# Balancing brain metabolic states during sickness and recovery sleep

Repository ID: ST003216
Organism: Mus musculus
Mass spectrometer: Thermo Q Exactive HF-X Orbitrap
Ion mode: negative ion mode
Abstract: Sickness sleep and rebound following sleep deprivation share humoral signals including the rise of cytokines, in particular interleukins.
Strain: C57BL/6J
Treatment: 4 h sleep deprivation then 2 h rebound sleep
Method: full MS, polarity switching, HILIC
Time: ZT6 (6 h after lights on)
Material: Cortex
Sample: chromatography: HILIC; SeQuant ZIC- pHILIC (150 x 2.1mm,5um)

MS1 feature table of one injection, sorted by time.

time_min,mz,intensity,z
1.27,369.301,3.2e5,-
1.27,808.514,2.7e5,-
1.29,255.224,1.9e6,-
1.29,857.519,8.7e5,1
1.29,171.103,7.4e5,-
1.29,309.153,7.0e5,-
1.29,183.010,5.6e5,-
1.29,362.237,4.7e5,-
1.29,392.761,4.4e5,-
1.29,255.219,4.3e5,-
1.29,397.226,3.1e5,-
1.29,325.195,2.9e5,-
1.29,307.158,2.8e5,-
1.29,415.753,2.7e5,-
1.30,143.108,3.3e6,-
1.30,331.264,1.0e6,1
1.30,75.810,9.3e5,-
1.30,447.134,8.7e5,-
1.30,555.273,8.0e5,1
1.30,309.280,7.9e5,-
1.30,509.288,5.5e5,1
1.30,810.530,5.2e5,1
1.30,70.313,5.1e5,-
1.30,301.217,4.9e5,-
1.30,295.137,4.7e5,-
1.30,329.248,4.7e5,-
1.30,70.314,4.4e5,-
1.30,530.325,3.7e5,-
1.30,237.116,3.1e5,-
1.30,110.036,3.1e5,-
1.30,440.998,3.0e5,-
1.30,277.217,2.9e5,-
1.30,549.320,2.8e5,-
1.30,440.761,2.6e5,-
1.32,299.259,1.6e6,1
1.32,241.217,1.5e6,1
1.32,305.248,1.3e6,1
1.32,75.809,1.1e6,-
1.32,546.320,6.9e5,1
1.32,267.233,5.8e5,-
1.32,76.970,5.0e5,-
1.32,502.294,3.7e5,-
1.32,518.288,3.5e5,-
1.32,307.264,2.8e5,-
1.32,311.223,2.7e5,-
1.34,253.217,1.7e6,1
1.34,248.080,1.7e6,2
1.34,166.993,1.5e6,-
1.34,269.212,7.4e5,-
1.34,271.228,5.4e5,-
1.34,269.139,5.2e5,-
1.34,275.201,4.6e5,-
1.34,256.192,4.3e5,-
1.34,249.153,4.0e5,-
1.34,309.170,4.0e5,-
1.34,295.228,3.9e5,-
1.34,303.187,3.8e5,-
1.34,241.072,3.1e5,-
1.36,746.514,3.1e6,1
1.36,790.540,2.7e6,1
1.36,762.508,2.3e6,1
1.36,766.540,2.0e6,1
1.36,277.181,1.7e6,1
1.36,255.201,1.3e6,1
1.36,774.545,1.2e6,1
1.36,748.530,1.1e6,1
1.36,772.529,1.1e6,1
1.36,788.524,9.0e5,1
1.36,750.546,8.4e5,1
1.36,764.525,8.2e5,1
1.36,738.509,8.0e5,1
1.36,213.186,7.0e5,-
1.36,742.540,6.5e5,-
1.36,726.545,4.1e5,-
1.36,716.524,3.1e5,-
1.38,347.210,4.4e6,2
1.38,138.019,3.1e6,-
1.38,722.514,7.7e5,1
1.38,249.150,3.3e5,-
1.38,297.047,3.2e5,-
1.40,239.059,1.2e6,-
1.40,697.292,6.9e5,1
1.40,608.321,6.3e5,-
1.40,299.201,5.9e5,-
1.40,77.271,5.3e5,-
1.40,77.272,3.4e5,-
1.40,255.246,3.2e5,-
1.40,256.101,2.7e5,-
1.42,171.139,2.0e6,-
1.42,165.041,1.7e6,-
1.42,711.423,1.1e6,1
1.42,223.028,8.9e5,-
1.42,313.078,4.7e5,-
1.42,459.008,3.9e5,-
1.42,286.273,3.4e5,-
1.42,253.144,2.7e5,-
1.42,221.155,2.7e5,-
1.44,209.155,2.8e5,-
1.45,254.249,4.1e6,-
1.45,283.254,3.7e6,1
1.45,128.035,3.4e6,-
1.45,283.271,2.8e6,-
1.45,283.290,8.1e5,-
1.45,213.149,4.0e5,-
1.45,336.327,3.1e5,-
1.47,311.295,2.3e6,1
1.47,866.556,1.2e6,1
1.47,436.253,9.0e5,-
1.47,329.269,7.9e5,-
1.47,868.571,6.9e5,1
1.47,870.588,6.5e5,1
1.47,297.280,5.9e5,-
1.47,818.556,4.5e5,-
1.47,291.196,4.2e5,-
1.47,848.603,4.0e5,1
1.47,373.259,3.5e5,-
1.47,693.412,3.2e5,-
1.49,449.303,4.3e6,1
1.49,121.029,3.7e6,-
1.49,93.034,3.3e6,-
1.49,297.243,2.7e6,1
1.49,269.248,2.5e6,1
1.49,174.041,2.5e6,-
1.49,401.290,2.5e6,1
1.49,842.556,1.8e6,1
1.49,284.263,1.6e6,-
1.49,71.068,1.1e6,-
1.49,71.068,9.1e5,-
1.49,792.540,7.3e5,1
1.49,281.881,7.2e5,-
1.49,339.326,7.1e5,1
1.49,284.658,6.8e5,-
1.49,393.277,6.7e5,-
1.49,403.306,6.6e5,-
1.49,723.596,6.5e5,1
1.49,699.497,6.2e5,1
1.49,284.227,5.3e5,-
1.49,673.481,5.0e5,-
1.49,371.280,4.9e5,-
1.49,715.610,4.8e5,-
1.49,846.587,3.9e5,1
1.49,177.092,3.8e5,-
1.49,417.322,3.6e5,-
1.49,268.228,3.3e5,-
1.49,619.289,3.3e5,-
1.49,301.160,3.2e5,-
1.49,221.082,3.0e5,-
1.49,303.229,2.9e5,-
1.51,143.108,3.6e6,-
1.51,133.066,3.1e6,1
1.51,255.230,2.6e6,1
1.51,70.571,1.3e6,-
1.51,97.029,1.1e6,-
1.51,70.572,1.1e6,-
1.51,285.126,1.0e6,-
1.51,83.025,9.1e5,-
1.51,145.050,8.1e5,-
1.51,219.102,6.8e5,-
1.51,794.556,6.1e5,1
1.51,568.268,6.0e5,1
1.51,186.113,5.8e5,-
1.51,189.092,5.7e5,-
1.51,127.040,5.2e5,-
1.51,310.311,4.9e5,-
1.51,395.243,4.7e5,-
1.51,758.570,4.1e5,-
1.51,892.571,3.4e5,-
1.51,227.129,3.4e5,-
1.51,185.118,3.1e5,-
1.53,283.302,2.5e6,1
1.53,344.280,1.1e6,1
1.53,326.270,7.4e5,-
1.53,284.305,5.0e5,-
1.53,310.238,3.6e5,-
1.53,114.019,2.9e5,-
1.55,298.275,2.1e6,1
1.55,205.160,1.5e6,1
1.55,314.270,1.2e6,1
1.55,282.244,7.6e5,-
1.55,123.021,4.4e5,-
1.55,268.264,3.7e5,-
1.55,141.092,3.4e5,-
1.55,771.505,3.4e5,-
1.55,220.083,3.3e5,-
1.57,182.964,4.0e6,-
1.57,184.961,1.0e6,-
1.57,282.241,6.1e5,-
1.57,155.108,4.7e5,-
1.57,385.178,3.4e5,-
1.57,167.071,2.6e5,-
1.58,91.022,4.1e6,-
1.58,70.818,3.0e6,-
1.58,280.265,1.4e6,1
1.58,457.186,7.3e5,1
1.58,283.298,7.3e5,-
1.58,282.321,4.6e5,-
1.58,283.247,4.5e5,-
1.58,255.268,4.0e5,-
1.58,209.118,3.6e5,-
1.58,175.097,3.0e5,-
